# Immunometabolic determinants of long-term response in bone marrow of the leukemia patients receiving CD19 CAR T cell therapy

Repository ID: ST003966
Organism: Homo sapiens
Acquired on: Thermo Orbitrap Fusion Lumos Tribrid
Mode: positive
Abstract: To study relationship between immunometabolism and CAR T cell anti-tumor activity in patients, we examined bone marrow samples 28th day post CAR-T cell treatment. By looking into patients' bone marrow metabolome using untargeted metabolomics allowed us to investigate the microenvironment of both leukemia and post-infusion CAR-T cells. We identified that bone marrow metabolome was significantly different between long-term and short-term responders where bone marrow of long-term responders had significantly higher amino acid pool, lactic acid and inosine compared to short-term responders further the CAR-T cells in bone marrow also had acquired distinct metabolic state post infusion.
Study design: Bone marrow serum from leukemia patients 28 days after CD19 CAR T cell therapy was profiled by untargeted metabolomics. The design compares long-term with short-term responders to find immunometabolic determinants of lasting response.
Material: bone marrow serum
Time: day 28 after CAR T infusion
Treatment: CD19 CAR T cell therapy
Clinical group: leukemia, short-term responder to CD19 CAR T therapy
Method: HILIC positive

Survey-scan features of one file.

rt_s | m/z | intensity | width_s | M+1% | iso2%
81 | 455.3731 | 6.7e5 | 3 | - | -
81 | 123.1168 | 6.2e5 | 7 | - | -
81 | 377.3416 | 6.0e5 | 4 | - | -
81 | 165.1275 | 4.2e5 | 7 | - | -
81 | 193.1588 | 4.1e5 | 6 | - | -
81 | 683.4746 | 3.4e5 | 5 | - | -
81 | 559.8938 | 3.3e5 | 5 | - | -
82 | 225.1850 | 1.4e6 | 3 | - | -
82 | 266.1387 | 1.3e6 | 98 | 22 | -
82 | 197.1899 | 7.0e5 | 3 | - | -
82 | 567.4613 | 6.8e5 | 4 | - | -
82 | 403.3209 | 5.5e5 | 6 | - | -
82 | 531.4413 | 4.3e5 | 5 | - | -
82 | 195.1378 | 4.2e5 | 12 | - | -
82 | 375.3255 | 2.7e5 | 3 | - | -
82 | 98.9842 | 2.5e5 | 3 | - | -
83 | 386.2749 | 2.0e6 | 4 | - | -
83 | 463.3418 | 1.9e6 | 4 | 35 | -
83 | 593.4772 | 1.9e6 | 5 | 42 | -
83 | 447.3469 | 1.8e6 | 7 | - | -
83 | 610.5041 | 9.1e5 | 5 | 36 | -
83 | 482.3841 | 9.1e5 | 4 | 37 | -
83 | 429.3363 | 8.9e5 | 5 | - | -
83 | 445.3314 | 8.4e5 | 3 | - | -
83 | 431.3158 | 8.0e5 | 3 | - | -
83 | 477.3936 | 7.9e5 | 6 | - | -
83 | 481.3513 | 6.4e5 | 9 | - | -
83 | 284.2066 | 5.8e5 | 3 | - | -
83 | 419.3155 | 5.7e5 | 6 | - | -
83 | 598.5117 | 5.7e5 | 5 | - | -
83 | 533.3835 | 5.5e5 | 8 | - | -
83 | 437.3262 | 5.3e5 | 6 | - | -
83 | 205.1588 | 5.0e5 | 8 | - | -
83 | 391.2846 | 4.7e5 | 6 | - | -
83 | 241.1795 | 4.7e5 | 3 | - | -
83 | 478.3968 | 4.7e5 | 6 | - | -
83 | 428.3042 | 4.2e5 | 4 | - | -
83 | 407.3158 | 4.1e5 | 4 | - | -
83 | 734.5086 | 3.7e5 | 4 | - | -
83 | 352.3059 | 3.2e5 | 14 | - | -
83 | 565.4454 | 3.1e5 | 3 | - | -
83 | 197.1536 | 3.1e5 | 4 | - | -
83 | 265.1797 | 2.7e5 | 4 | - | -
83 | 449.3264 | 2.7e5 | 4 | - | -
83 | 459.3837 | 2.6e5 | 4 | - | -
83 | 173.1326 | 2.5e5 | 26 | - | -
83 | 331.2634 | 2.5e5 | 3 | - | -
83 | 294.1339 | 1.6e6 | 97 | - | -
83 | 501.3940 | 1.5e6 | 6 | - | -
83 | 537.4147 | 1.3e6 | 7 | 35 | -
83 | 517.3883 | 1.2e6 | 6 | 46 | -
83 | 493.3886 | 1.1e6 | 6 | 35 | -
83 | 535.3989 | 1.1e6 | 6 | 29 | -
83 | 479.3372 | 1.1e6 | 3 | - | -
83 | 530.3717 | 8.5e5 | 3 | - | -
83 | 483.3675 | 7.8e5 | 4 | - | -
83 | 401.3415 | 7.7e5 | 6 | - | -
83 | 552.3848 | 7.7e5 | 2 | - | -
83 | 549.4510 | 7.4e5 | 6 | 49 | -
83 | 209.1537 | 6.3e5 | 8 | - | -
83 | 499.3785 | 6.2e5 | 5 | - | -
83 | 591.4611 | 6.0e5 | 5 | 52 | -
83 | 509.3824 | 5.8e5 | 6 | - | -
83 | 551.4666 | 5.0e5 | 7 | - | -
83 | 512.4310 | 4.8e5 | 4 | - | -
83 | 584.4888 | 4.8e5 | 4 | - | -
83 | 453.3573 | 4.4e5 | 5 | - | -
83 | 280.1544 | 4.1e5 | 13 | - | -
83 | 489.3572 | 4.1e5 | 9 | - | -
83 | 511.3987 | 4.0e5 | 7 | - | -
83 | 347.2946 | 3.7e5 | 4 | - | -
83 | 552.4253 | 3.7e5 | 4 | - | -
83 | 581.4055 | 3.7e5 | 5 | - | -
83 | 634.4372 | 3.4e5 | 2 | - | -
83 | 661.4604 | 3.4e5 | 7 | - | -
83 | 393.3000 | 3.3e5 | 3 | - | -
83 | 296.2304 | 3.2e5 | 4 | - | -
83 | 319.2632 | 3.2e5 | 3 | - | -
83 | 239.1641 | 2.8e5 | 3 | - | -
83 | 267.1954 | 2.8e5 | 18 | - | -
83 | 292.1182 | 2.7e5 | 21 | - | -
84 | 532.3691 | 1.1e6 | 2 | - | -
84 | 505.4248 | 9.7e5 | 9 | 43 | -
84 | 556.4566 | 9.4e5 | 4 | - | -
84 | 450.3166 | 9.0e5 | 3 | - | -
84 | 178.2870 | 8.7e5 | 2 | - | -
84 | 473.3626 | 6.9e5 | 6 | - | -
84 | 603.4194 | 6.9e5 | 3 | - | -
84 | 405.3365 | 6.6e5 | 6 | - | -
84 | 632.4393 | 6.1e5 | 6 | - | -
84 | 501.8525 | 5.5e5 | 2 | - | -
84 | 507.3674 | 5.5e5 | 9 | - | -
84 | 361.2736 | 5.4e5 | 4 | - | -
84 | 561.4126 | 5.3e5 | 4 | - | -
84 | 221.1537 | 5.2e5 | 10 | - | -
84 | 485.4001 | 5.0e5 | 5 | - | -
84 | 151.1117 | 4.6e5 | 9 | - | -
84 | 554.4411 | 4.5e5 | 5 | - | -
84 | 451.3419 | 4.5e5 | 7 | - | -
84 | 147.0804 | 4.4e5 | 24 | - | -
